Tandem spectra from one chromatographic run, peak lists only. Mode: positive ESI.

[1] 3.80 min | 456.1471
123.0945 [3] | 145.1005 [4] | 149.0920 [2] |
149.1357 [3] | 206.0852 [3] | 207.0890 [3] |
235.0910 [6] | 263.0811 [100] | 264.0863 [21] |
281.0923 [34] | 291.0792 [6] | 309.0853 [17] |
310.0901 [5] | 399.3295 [3]

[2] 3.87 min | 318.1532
137.0589 [10] | 138.0908 [11] | 149.0937 [5] |
180.0771 [12] | 180.1026 [100] | 181.1014 [16] |
204.0337 [5] | 206.0495 [24] | 224.0563 [35] |
225.0665 [9] | 242.0708 [53] | 243.0802 [10] |
254.0713 [5] | 272.0765 [6]

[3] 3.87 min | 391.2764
107.0836 [12] | 133.0991 [16] | 145.0999 [17] |
147.1157 [25] | 159.1157 [20] | 161.1315 [20] |
199.1471 [20] | 201.1619 [33] | 213.1637 [21] |
215.1784 [100] | 216.1829 [19] | 309.2579 [29] |
327.2683 [51] | 355.2625 [30]

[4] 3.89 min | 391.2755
119.0835 [18] | 133.1006 [21] | 145.0996 [21] |
147.1163 [31] | 159.1156 [24] | 161.1317 [20] |
199.1467 [24] | 201.1635 [32] | 213.1629 [23] |
215.1786 [100] | 216.1811 [20] | 309.2578 [27] |
327.2680 [43] | 355.2612 [27]

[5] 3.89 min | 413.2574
98.9820 [74] | 105.0709 [100] | 121.1047 [72] |
155.0093 [63] | 157.0989 [55] | 159.1167 [76] |
161.1305 [83] | 173.1308 [66] | 183.1172 [55] |
185.1298 [60] | 201.1659 [78] | 271.2081 [70] |
321.2575 [62] | 339.2659 [61]

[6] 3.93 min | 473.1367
95.0709 [58] | 117.0714 [80] | 143.0865 [73] |
145.0994 [75] | 147.1138 [66] | 149.0897 [59] |
165.0910 [73] | 175.1441 [60] | 180.0974 [70] |
185.1313 [68] | 201.1641 [100] | 205.1575 [93] |
273.2136 [64] | 361.1456 [82]

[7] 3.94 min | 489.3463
145.0986 [21] | 163.1448 [16] | 175.1462 [20] |
177.1639 [27] | 187.1481 [36] | 189.1630 [65] |
191.1774 [23] | 201.1646 [65] | 203.1777 [20] |
205.1576 [100] | 207.1758 [23] | 219.1748 [56] |
407.3300 [48] | 425.3405 [24]

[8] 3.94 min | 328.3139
109.0995 [7] | 123.0414 [7] | 123.1146 [7] |
161.1328 [7] | 163.0365 [10] | 171.1152 [6] |
175.0375 [43] | 176.0397 [7] | 177.0403 [7] |
185.0551 [8] | 186.2221 [18] | 188.1651 [30] |
243.0647 [11] | 328.3179 [100]

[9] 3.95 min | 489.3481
159.1168 [22] | 161.1320 [27] | 173.1343 [21] |
175.1474 [19] | 177.1627 [24] | 187.1481 [26] |
189.1627 [63] | 191.1783 [18] | 201.1639 [58] |
203.1775 [20] | 205.1582 [100] | 219.1733 [48] |
407.3319 [43] | 425.3426 [21]

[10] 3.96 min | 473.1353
121.1009 [30] | 133.1008 [34] | 145.1003 [54] |
147.1143 [37] | 159.1154 [46] | 161.1340 [33] |
175.1465 [49] | 177.1650 [40] | 187.1447 [46] |
189.1602 [42] | 201.1637 [61] | 203.1799 [54] |
205.1557 [100] | 215.1423 [35]

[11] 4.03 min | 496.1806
149.0961 [11] | 217.1013 [17] | 256.1275 [12] |
257.1366 [12] | 258.1388 [100] | 259.1362 [14] |
270.1419 [15] | 271.1438 [22] | 272.1530 [39] |
300.1490 [49] | 301.1483 [17] | 418.2085 [10] |
460.1690 [11] | 493.2705 [12]

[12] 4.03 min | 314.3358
93.0647 [19] | 133.0580 [23] | 159.1158 [22] |
174.1870 [51] | 175.1885 [24] | 186.2184 [100] |
187.0754 [20] | 200.1976 [21] | 268.2149 [26]

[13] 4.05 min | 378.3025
110.0716 [3] | 122.0718 [4] | 135.0883 [4] |
137.0621 [4] | 239.0598 [4] | 240.2726 [6] |
247.9338 [3] | 303.2804 [6] | 305.2939 [100] |
306.2622 [4] | 306.2959 [18] | 332.3050 [44] |
333.3059 [8] | 334.3226 [8]

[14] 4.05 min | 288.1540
86.0964 [3] | 105.0347 [3] | 105.0698 [5] |
107.0838 [3] | 135.0431 [100] | 136.0450 [5] |
138.0901 [27] | 140.1069 [3] | 152.1092 [3] |
157.0145 [2] | 161.0578 [3] | 201.1629 [3] |
218.1463 [2]

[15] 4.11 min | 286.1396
115.0532 [17] | 135.0428 [18] | 143.0471 [19] |
144.0508 [3] | 151.0962 [3] | 159.0438 [5] |
171.0426 [16] | 172.0477 [2] | 173.0592 [7] |
201.0539 [100] | 202.0589 [12] | 286.1432 [7]

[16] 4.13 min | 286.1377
115.0527 [23] | 116.0563 [2] | 135.0428 [30] |
136.0457 [3] | 143.0479 [23] | 144.0511 [2] |
151.0979 [3] | 159.0439 [6] | 171.0436 [23] |
172.0474 [3] | 173.0591 [8] | 201.0540 [100] |
202.0578 [14]

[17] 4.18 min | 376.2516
125.0693 [14] | 135.1170 [11] | 147.1168 [19] |
159.1167 [11] | 208.1425 [23] | 209.1276 [85] |
218.1272 [29] | 219.1130 [18] | 275.1764 [39] |
292.2008 [78] | 293.1878 [52] | 302.1859 [100] |
303.1896 [19] | 357.2791 [13]

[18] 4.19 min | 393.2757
149.0218 [2] | 209.1268 [10] | 218.1280 [2] |
219.1150 [3] | 275.1736 [6] | 292.2009 [10] |
293.1888 [7] | 302.1874 [13] | 303.1886 [6] |
376.2592 [100] | 377.2639 [17] | 378.2681 [2]

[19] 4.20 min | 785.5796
135.1153 [7] | 209.1501 [4] | 215.1755 [4] |
221.1540 [5] | 223.1672 [4] | 261.1804 [6] |
321.2594 [4] | 339.2676 [16] | 340.2679 [7] |
357.2788 [100] | 358.2799 [26] | 359.2846 [4] |
375.2897 [7] | 398.2384 [10]

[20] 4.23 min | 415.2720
121.1011 [34] | 135.1159 [51] | 137.0589 [45] |
147.1179 [87] | 161.1300 [100] | 173.1323 [33] |
175.1487 [47] | 201.1649 [68] | 215.1777 [40] |
247.1689 [43] | 255.2127 [92] | 273.2220 [55] |
339.2119 [32] | 357.2801 [66]

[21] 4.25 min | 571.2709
112.0749 [3] | 135.0263 [3] | 135.0446 [7] |
167.0877 [3] | 173.0591 [3] | 189.0466 [4] |
201.0524 [64] | 202.0601 [5] | 247.1177 [3] |
249.1106 [3] | 253.0962 [3] | 286.1445 [100] |
287.1484 [17] | 413.2608 [4]

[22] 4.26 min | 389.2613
145.1002 [56] | 147.1137 [12] | 149.1313 [20] |
159.1163 [12] | 185.1312 [11] | 199.1469 [34] |
201.1637 [23] | 213.1631 [24] | 215.1784 [25] |
227.1792 [18] | 309.2570 [100] | 310.2610 [15] |
337.2536 [19] | 355.2627 [45]

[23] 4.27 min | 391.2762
145.1000 [58] | 147.1156 [18] | 149.1314 [20] |
159.1164 [15] | 161.1315 [12] | 199.1475 [30] |
201.1633 [22] | 213.1635 [23] | 215.1786 [24] |
227.1790 [16] | 309.2569 [100] | 310.2601 [22] |
337.2515 [20] | 355.2625 [42]

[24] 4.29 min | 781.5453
145.1002 [5] | 215.1777 [6] | 245.1542 [6] |
309.2569 [81] | 310.2603 [22] | 319.2417 [5] |
337.2528 [27] | 338.2561 [7] | 355.2631 [100] |
356.2655 [32] | 373.2735 [95] | 374.2768 [23] |
391.2834 [27] | 392.2885 [10]

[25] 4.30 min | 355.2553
133.0992 [15] | 145.0999 [100] | 146.1030 [13] |
147.1167 [24] | 149.1302 [35] | 185.1301 [13] |
199.1474 [58] | 201.1623 [17] | 213.1612 [20] |
215.1790 [16] | 227.1804 [30] | 309.2574 [78] |
310.2578 [17] | 337.2524 [22]

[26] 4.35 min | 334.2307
86.0944 [50] | 97.0663 [11] | 107.0476 [11] |
112.0701 [13] | 123.0432 [100] | 124.0497 [20] |
126.0901 [10] | 137.0563 [17] | 140.1030 [12] |
156.1390 [8] | 199.0895 [9] | 203.1069 [8] |
224.2007 [22] | 291.1083 [8]

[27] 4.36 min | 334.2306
84.0810 [3] | 86.0954 [47] | 107.0488 [7] |
107.0860 [3] | 112.0750 [16] | 123.0439 [100] |
124.0459 [5] | 142.1201 [3] | 149.0570 [3] |
149.1294 [3] | 154.1227 [9] | 170.1521 [3] |
224.2006 [8] | 316.2238 [5]

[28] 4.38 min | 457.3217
121.0986 [11] | 133.1001 [10] | 149.0958 [15] |
149.1329 [10] | 157.1010 [12] | 159.1197 [12] |
165.0908 [88] | 166.0886 [12] | 199.1488 [8] |
201.1593 [7] | 413.2678 [17] | 455.2302 [7] |
455.3135 [100] | 457.3238 [69]

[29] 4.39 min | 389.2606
133.0995 [19] | 145.0998 [45] | 147.1159 [95] |
159.1163 [24] | 161.1320 [21] | 197.1327 [24] |
199.1468 [39] | 211.1471 [27] | 213.1633 [51] |
307.2401 [26] | 325.2523 [100] | 326.2542 [20] |
335.2368 [20] | 353.2477 [27]

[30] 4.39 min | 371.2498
105.0690 [19] | 119.0826 [18] | 133.0979 [28] |
145.1001 [64] | 147.1159 [100] | 157.1007 [21] |
159.1177 [22] | 161.1320 [21] | 173.1299 [20] |
197.1327 [43] | 199.1470 [71] | 211.1495 [25] |
213.1604 [34] | 325.2514 [67]

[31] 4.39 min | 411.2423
135.1156 [30] | 137.0773 [23] | 155.0847 [23] |
159.1122 [22] | 167.0717 [30] | 167.0915 [100] |
168.0965 [36] | 173.1320 [27] | 285.2369 [22] |
318.2763 [45] | 325.2558 [25] | 350.3018 [47] |
357.2426 [32] | 395.2913 [40]

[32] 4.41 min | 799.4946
411.2505 [100] | 412.2550 [34] | 413.2628 [11]

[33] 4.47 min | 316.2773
107.0479 [6] | 124.1153 [7] | 155.0798 [6] |
159.1110 [9] | 169.1068 [9] | 171.0814 [7] |
199.0730 [9] | 211.0634 [6] | 221.1217 [10] |
229.1227 [14] | 247.1334 [10] | 256.2623 [100] |
257.2693 [21] | 270.2747 [7]

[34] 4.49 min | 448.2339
107.0861 [10] | 120.9647 [11] | 137.0548 [7] |
195.0055 [21] | 255.2150 [16] | 261.1407 [8] |
269.1906 [11] | 285.2401 [66] | 286.2466 [9] |
325.2349 [9] | 349.1351 [7] | 387.1887 [16] |
405.2016 [100] | 406.2068 [16]

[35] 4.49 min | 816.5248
120.0791 [6] | 198.0521 [6] | 254.2457 [4] |
285.2411 [100] | 286.2416 [14] | 287.2498 [12] |
365.2074 [16] | 366.2206 [5] | 408.2513 [8] |
426.2637 [18] | 427.2651 [5] | 437.1846 [16] |
438.1992 [8] | 622.0365 [6]

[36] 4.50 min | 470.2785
95.0835 [7] | 98.9805 [12] | 104.1073 [12] |
121.0964 [7] | 124.9971 [8] | 155.0106 [13] |
177.1619 [8] | 184.0744 [100] | 197.0195 [9] |
205.1598 [8] | 281.2278 [8] | 409.1670 [8] |
429.2267 [11] | 468.3056 [11]

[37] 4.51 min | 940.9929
86.0929 [5] | 129.0974 [14] | 136.0732 [9] |
187.1061 [100] | 188.1101 [7] | 209.0925 [12] |
316.1488 [5] | 334.1734 [8] | 405.1324 [6] |
410.1967 [6] | 499.2678 [5] | 503.3723 [8] |
600.2978 [6] | 772.4175 [7]

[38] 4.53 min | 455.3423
98.9798 [12] | 107.0851 [12] | 119.0836 [21] |
121.1002 [13] | 159.1175 [16] | 161.1319 [16] |
163.1462 [14] | 189.1632 [32] | 191.1787 [31] |
201.1655 [28] | 203.1796 [33] | 211.2092 [12] |
219.1742 [14] | 285.2412 [100]

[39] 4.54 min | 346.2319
123.0438 [100] | 124.0466 [6] | 131.0795 [6] |
137.0578 [8] | 149.0589 [18] | 151.1110 [10] |
157.0635 [6] | 159.0782 [7] | 163.0749 [23] |
171.0742 [7] | 173.0628 [6] | 175.0763 [7] |
189.0812 [6] | 227.1404 [7]

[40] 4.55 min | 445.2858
109.0630 [24] | 121.0624 [20] | 159.0793 [21] |
165.1273 [24] | 173.0955 [37] | 181.1215 [25] |
185.1339 [21] | 227.1420 [36] | 301.1793 [26] |
331.2259 [31] | 391.2633 [22] | 409.2690 [53] |
427.2834 [100] | 428.2903 [25]

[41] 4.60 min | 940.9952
102.0542 [4] | 129.1012 [15] | 171.1121 [4] |
181.0951 [6] | 187.1075 [100] | 188.1106 [7] |
209.0932 [10] | 242.1843 [8] | 298.1407 [9] |
316.1448 [4] | 463.2261 [3] | 499.2977 [5] |
720.3580 [4] | 833.4390 [5]

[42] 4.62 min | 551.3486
124.0736 [6] | 126.0899 [3] | 134.0951 [2] |
136.1104 [55] | 137.1140 [4] | 180.1014 [100] |
181.1028 [9] | 259.1803 [28] | 260.1836 [6] |
300.1773 [2] | 301.1905 [9] | 426.2744 [7] |
427.2822 [3]

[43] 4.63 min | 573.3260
146.0546 [22] | 148.0701 [19] | 184.0732 [7] |
202.0824 [100] | 203.0893 [10] | 255.2108 [6] |
269.1631 [6] | 273.2205 [6] | 281.1633 [14] |
315.1661 [81] | 316.1751 [19] | 327.1644 [38] |
533.2812 [8] | 551.2907 [16]

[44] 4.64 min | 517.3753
123.0420 [5] | 124.9975 [8] | 184.0726 [100] |
185.0731 [5] | 252.2681 [10] | 264.2698 [15] |
311.2519 [9] | 449.2532 [5] | 450.2606 [5] |
467.2527 [5] | 487.3781 [43] | 488.3805 [15] |
489.3789 [5] | 515.3692 [18]

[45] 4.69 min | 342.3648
137.0640 [12] | 184.2062 [36] | 186.2202 [100] |
187.2149 [13] | 200.2026 [15] | 202.2138 [74] |
203.2202 [13]

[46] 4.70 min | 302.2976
106.0813 [23] | 157.0155 [14] | 185.1097 [18] |
217.1102 [14] | 239.0129 [15] | 284.2932 [100] |
285.3060 [15]

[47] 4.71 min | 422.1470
201.0809 [6] | 242.1071 [7] | 255.1160 [4] |
256.1235 [8] | 257.1306 [5] | 270.1401 [100] |
271.1435 [19] | 282.1396 [4] | 284.1540 [26] |
285.1597 [6] | 328.1433 [4] | 342.1604 [9] |
344.1752 [11] | 422.1531 [37]

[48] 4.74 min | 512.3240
104.1052 [22] | 124.9979 [6] | 184.0726 [100] |
185.0724 [6] | 329.2714 [2]

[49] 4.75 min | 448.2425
86.0042 [8] | 91.0529 [13] | 116.0699 [9] |
117.0695 [11] | 119.0837 [10] | 131.0843 [13] |
132.0106 [100] | 145.1007 [11] | 146.0262 [9] |
160.0394 [8] | 192.0317 [15] | 342.2262 [10] |
388.2297 [19] | 402.2461 [20]

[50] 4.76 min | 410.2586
98.9809 [5] | 116.0663 [4] | 133.1011 [6] |
135.1176 [7] | 149.1337 [7] | 155.0097 [13] |
206.1139 [4] | 238.2086 [5] | 238.2534 [100] |
239.2583 [11] | 247.1681 [6] | 256.2683 [32] |
339.2140 [5] | 340.2216 [6]

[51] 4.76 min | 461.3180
109.0978 [7] | 123.0767 [6] | 149.0978 [10] |
149.1319 [7] | 151.0750 [61] | 161.1285 [8] |
165.0898 [9] | 177.0909 [15] | 191.1068 [100] |
192.1074 [10] | 201.1619 [10] | 205.1269 [7] |
253.1935 [11] | 271.2024 [13]

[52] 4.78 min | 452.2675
109.0998 [7] | 123.1175 [7] | 135.1138 [7] |
137.0582 [9] | 155.0069 [8] | 161.1339 [6] |
177.0905 [11] | 237.2198 [7] | 280.2624 [20] |
281.2662 [7] | 311.2578 [100] | 312.2596 [29] |
357.2759 [23] | 449.2591 [9]

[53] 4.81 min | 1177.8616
339.2680 [6] | 357.2785 [100] | 358.2820 [24] |
359.2854 [3] | 375.2894 [16] | 376.2921 [4] |
785.5926 [10] | 786.5967 [5]

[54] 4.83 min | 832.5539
155.0111 [3] | 216.0635 [6] | 268.2634 [6] |
299.2579 [100] | 300.2611 [19] | 357.2788 [4] |
379.2251 [8] | 422.2664 [20] | 423.2694 [4] |
437.1936 [2] | 440.2776 [61] | 441.2788 [12]

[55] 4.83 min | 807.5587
357.2781 [4] | 413.2657 [17] | 414.2675 [5] |
415.2823 [100] | 416.2857 [25] | 417.2875 [3] |
433.2914 [7]

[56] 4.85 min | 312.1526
103.0525 [8] | 112.0748 [4] | 131.0491 [14] |
138.0913 [4] | 141.0689 [87] | 142.0719 [8] |
161.0588 [4] | 169.0642 [100] | 170.0681 [15] |
197.0604 [31] | 198.0618 [4] | 199.0738 [26] |
227.0697 [40] | 228.0735 [6]

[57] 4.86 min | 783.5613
215.1792 [3] | 221.1544 [4] | 247.1694 [4] |
319.2457 [5] | 337.2540 [28] | 338.2557 [11] |
339.2670 [10] | 355.2636 [88] | 356.2668 [25] |
357.2788 [100] | 358.2843 [21] | 373.2740 [38] |
374.2784 [13] | 375.2864 [4]

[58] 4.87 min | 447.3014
105.0692 [33] | 133.1012 [38] | 145.1015 [45] |
173.1328 [68] | 185.1306 [29] | 187.1476 [51] |
191.1408 [29] | 209.1308 [29] | 279.2110 [35] |
297.2204 [39] | 315.2335 [91] | 316.2333 [33] |
411.2901 [100] | 429.3003 [74]

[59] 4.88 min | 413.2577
105.0667 [47] | 107.0837 [45] | 119.0849 [41] |
133.1010 [54] | 147.1140 [38] | 159.1158 [43] |
161.1290 [45] | 173.1324 [37] | 175.1460 [45] |
213.1647 [100] | 215.1779 [40] | 227.1843 [37] |
337.2520 [80] | 355.2625 [92]

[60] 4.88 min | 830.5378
111.1172 [2] | 155.0096 [7] | 216.0606 [6] |
229.0496 [3] | 268.2623 [5] | 299.2577 [100] |
300.2596 [16] | 379.2215 [7] | 422.2663 [18] |
423.2675 [3] | 440.2770 [53] | 441.2781 [11]

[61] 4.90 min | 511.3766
120.0780 [10] | 137.1055 [100] | 138.1105 [13] |
203.1427 [9] | 211.1481 [15] | 229.1602 [8] |
297.2188 [10] | 321.2568 [25] | 339.2660 [45] |
340.2648 [9] | 457.3546 [18] | 475.3673 [58] |
476.3729 [21] | 493.3794 [20]

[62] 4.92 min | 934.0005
129.1004 [9] | 187.1069 [100] | 188.1121 [15] |
209.0897 [8] | 298.1421 [12] | 313.1918 [9] |
316.1519 [9] | 371.1385 [21] | 456.2245 [7] |
484.2226 [39] | 485.2313 [10] | 494.3288 [9] |
499.2825 [13] | 597.3069 [19]

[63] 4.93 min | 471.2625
98.9855 [7] | 137.0952 [5] | 155.0090 [26] |
161.1166 [5] | 163.1384 [5] | 173.0219 [6] |
199.0251 [7] | 201.1687 [5] | 208.0456 [5] |
211.1020 [5] | 299.2566 [100] | 300.2615 [21] |
469.3212 [5] | 471.2683 [7]

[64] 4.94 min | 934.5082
171.1104 [19] | 187.1074 [75] | 188.1115 [14] |
203.1362 [15] | 242.1471 [14] | 274.0833 [18] |
343.1434 [16] | 371.1375 [60] | 372.1436 [18] |
456.2269 [28] | 483.2947 [14] | 484.2240 [100] |
485.2263 [23] | 597.3074 [33]

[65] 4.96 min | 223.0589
97.0709 [16] | 120.0558 [13] | 135.0372 [12] |
140.9497 [17] | 169.0353 [21] | 191.0004 [59] |
193.0018 [15] | 207.0326 [62] | 209.0121 [100] |
210.0167 [37]

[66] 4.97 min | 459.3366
119.0848 [11] | 133.1007 [12] | 147.1195 [16] |
177.1631 [57] | 187.1491 [12] | 189.1639 [23] |
195.0032 [14] | 219.1738 [18] | 299.2571 [60] |
308.9407 [20] | 419.2190 [100] | 435.1828 [38] |
453.2000 [19] | 459.3390 [16]

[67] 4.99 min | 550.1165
136.9273 [21] | 154.9439 [32] | 180.1017 [37] |
190.9645 [48] | 192.9545 [24] | 210.9694 [31] |
228.9799 [42] | 300.1817 [18] | 393.9696 [17] |
417.1689 [32] | 435.1861 [100] | 436.1820 [35] |
453.1870 [70] | 540.0114 [36]

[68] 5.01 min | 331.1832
173.0575 [22] | 191.1066 [28] | 197.0965 [24] |
203.1057 [12] | 205.1252 [9] | 211.1116 [10] |
215.1069 [100] | 216.1128 [16] | 217.1231 [15] |
225.1262 [25] | 229.1198 [10] | 243.1380 [16] |
267.1753 [27] | 285.1851 [38]

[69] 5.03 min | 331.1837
173.0601 [18] | 191.1059 [21] | 197.0963 [29] |
203.1066 [12] | 205.1214 [8] | 215.1069 [100] |
216.1099 [18] | 217.1215 [17] | 225.1275 [33] |
229.1219 [15] | 243.1380 [24] | 267.1743 [28] |
285.1849 [42] | 286.1884 [12]

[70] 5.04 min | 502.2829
95.0842 [17] | 105.0701 [25] | 119.0836 [17] |
121.0961 [20] | 133.0994 [25] | 147.1153 [17] |
184.0728 [25] | 203.1790 [17] | 330.2751 [16] |
361.2737 [100] | 362.2790 [26] | 445.2301 [25] |
499.3435 [24] | 500.3468 [15]

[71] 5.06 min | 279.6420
86.0959 [12] | 104.1046 [17] | 124.9982 [50] |
136.9309 [22] | 154.9425 [13] | 162.9455 [12] |
166.0610 [13] | 180.9543 [12] | 181.0267 [16] |
184.0728 [100] | 190.9637 [36] | 198.9684 [27] |
216.9764 [31] | 240.0986 [27]

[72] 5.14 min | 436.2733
93.0675 [8] | 95.0862 [7] | 98.9833 [6] |
109.1011 [11] | 147.1173 [6] | 155.0141 [6] |
199.1502 [5] | 201.1607 [9] | 264.2694 [100] |
265.2709 [14] | 282.2816 [32] | 283.2861 [6] |
362.2436 [8] | 418.2742 [7]

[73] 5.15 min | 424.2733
95.0838 [11] | 98.9818 [7] | 107.0823 [10] |
108.0429 [10] | 109.0999 [8] | 173.1344 [9] |
203.1765 [7] | 252.2684 [100] | 253.2740 [16] |
261.1454 [7] | 270.2770 [25] | 271.2845 [7] |
322.3098 [17] | 350.2345 [9]

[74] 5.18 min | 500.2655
133.1014 [9] | 176.9921 [9] | 195.0018 [27] |
210.9702 [6] | 337.2716 [38] | 338.2817 [8] |
361.2700 [16] | 377.2694 [9] | 439.2239 [7] |
455.1804 [6] | 457.2336 [100] | 458.2336 [8] |
473.2032 [23] | 500.2679 [7]

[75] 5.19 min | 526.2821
105.0664 [19] | 107.0851 [11] | 119.0809 [13] |
131.0858 [12] | 145.1012 [10] | 169.0978 [12] |
184.0742 [11] | 185.1356 [10] | 187.1481 [15] |
199.1494 [13] | 354.2798 [24] | 385.2755 [100] |
386.2783 [18] | 481.2358 [31]

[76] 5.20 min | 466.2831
95.0854 [16] | 97.0996 [6] | 98.9822 [12] |
109.1020 [8] | 121.1005 [6] | 149.1294 [6] |
151.0720 [15] | 151.1473 [6] | 152.0748 [9] |
155.0087 [12] | 251.2339 [6] | 294.2797 [15] |
325.2766 [100] | 326.2758 [19]

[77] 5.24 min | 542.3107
86.0953 [2] | 104.1055 [31] | 146.9813 [23] |
184.0731 [33] | 337.2024 [3] | 337.2731 [15] |
338.2774 [3] | 439.2249 [3] | 473.1973 [4] |
483.2493 [100] | 484.2521 [24] | 485.2543 [4] |
502.3293 [4]

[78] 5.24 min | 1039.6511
104.1059 [10] | 184.0730 [22] | 502.3301 [5] |
520.3405 [100] | 521.3441 [25] | 522.3468 [4]

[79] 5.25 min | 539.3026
86.0962 [5] | 104.1057 [42] | 146.9806 [19] |
184.0732 [10] | 240.1005 [3] | 319.1969 [3] |
337.2059 [9] | 337.2740 [19] | 338.2094 [3] |
439.2194 [4] | 473.1965 [13] | 483.2482 [100] |
484.2502 [4] | 502.3297 [11]

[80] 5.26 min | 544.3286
86.0949 [3] | 104.1055 [20] | 124.9984 [5] |
146.9811 [5] | 184.0730 [100] | 185.0760 [5] |
337.2741 [3] | 483.2487 [17] | 484.2529 [5] |
526.3297 [3]

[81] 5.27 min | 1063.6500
104.1057 [30] | 184.0729 [47] | 483.2469 [13] |
484.2540 [4] | 502.3319 [6] | 520.3409 [100] |
521.3445 [26] | 522.3474 [5] | 526.3328 [5] |
542.3239 [25] | 543.3261 [7] | 544.3400 [92] |
545.3444 [26] | 546.3477 [5]

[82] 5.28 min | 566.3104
104.1060 [34] | 124.9973 [3] | 146.9812 [12] |
184.0731 [100] | 185.0748 [4] | 258.1091 [3] |
361.2742 [3] | 383.2573 [2] | 507.2483 [53] |
508.2523 [17] | 550.3286 [4]

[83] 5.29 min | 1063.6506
104.1054 [39] | 184.0729 [67] | 483.2470 [7] |
502.3381 [5] | 520.3402 [96] | 521.3449 [25] |
526.3318 [5] | 542.3207 [14] | 543.3233 [5] |
544.3391 [100] | 545.3458 [30] | 546.3512 [5] |
566.3231 [9] | 567.3275 [5]

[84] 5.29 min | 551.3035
104.1051 [100] | 124.9995 [16] | 165.0911 [18] |
181.0215 [10] | 184.0738 [31] | 216.9817 [16] |
240.1005 [16] | 319.1940 [10] | 337.2087 [13] |
343.1933 [16] | 473.1965 [17] | 479.1919 [11] |
502.3314 [15] | 526.3339 [15]

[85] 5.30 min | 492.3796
86.0981 [3] | 101.0259 [3] | 104.1055 [100] |
105.1105 [5] | 124.9972 [3] | 132.1010 [21] |
165.0936 [4] | 179.0692 [5] | 184.0502 [3] |
184.0758 [11] | 207.1369 [3] | 273.2191 [3] |
313.2044 [3] | 337.1977 [3]

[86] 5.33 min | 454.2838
95.0845 [4] | 97.0998 [2] | 98.9822 [8] |
109.1014 [5] | 123.1166 [2] | 155.0097 [19] |
163.0759 [2] | 175.1117 [3] | 239.2369 [4] |
257.2477 [11] | 258.2545 [4] | 282.2793 [7] |
313.2735 [100] | 314.2774 [20]

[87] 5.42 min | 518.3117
86.0938 [3] | 104.1058 [15] | 124.9996 [4] |
146.9811 [55] | 184.0730 [100] | 185.0764 [4] |
239.2381 [4] | 240.0989 [5] | 257.2469 [6] |
258.1096 [3] | 313.2737 [60] | 314.2800 [11] |
459.2489 [30] | 460.2538 [9]

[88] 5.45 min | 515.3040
86.0950 [6] | 95.0824 [5] | 104.1063 [23] |
109.0989 [5] | 124.9972 [4] | 146.9808 [100] |
181.0265 [5] | 184.0735 [11] | 216.9823 [6] |
240.1011 [27] | 257.2511 [8] | 313.2732 [96] |
449.1989 [4] | 459.2487 [42]

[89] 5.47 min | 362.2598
86.0959 [44] | 107.0463 [40] | 123.0439 [100] |
137.0810 [19] | 178.0600 [20] | 191.0166 [20] |
261.1457 [19] | 313.1963 [23] | 339.2189 [48]

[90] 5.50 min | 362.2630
98.9836 [17] | 112.0742 [31] | 112.9902 [15] |
122.0764 [18] | 123.0434 [100] | 124.0512 [16] |
197.0171 [19] | 216.1733 [17] | 252.2371 [30] |
321.2057 [18] | 337.2084 [40] | 338.2043 [19] |
339.2234 [32]

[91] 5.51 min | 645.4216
203.0527 [100] | 204.0512 [6] | 209.0824 [2] |
244.0740 [3] | 268.2999 [2] | 273.0911 [2] |
321.1904 [2] | 339.2211 [5] | 465.3719 [28] |
466.3825 [14] | 467.3720 [3] | 589.4263 [2] |
622.0218 [5] | 623.0386 [2]

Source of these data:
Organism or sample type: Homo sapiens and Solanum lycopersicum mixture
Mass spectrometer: maXis
Extract: 70/30 methanol/water, SPE Oasis HLB
Material: mixture of human serum (NIST SRM 1950), human fecal extracts and tomato seedling extract
Serum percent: 50
Dataset: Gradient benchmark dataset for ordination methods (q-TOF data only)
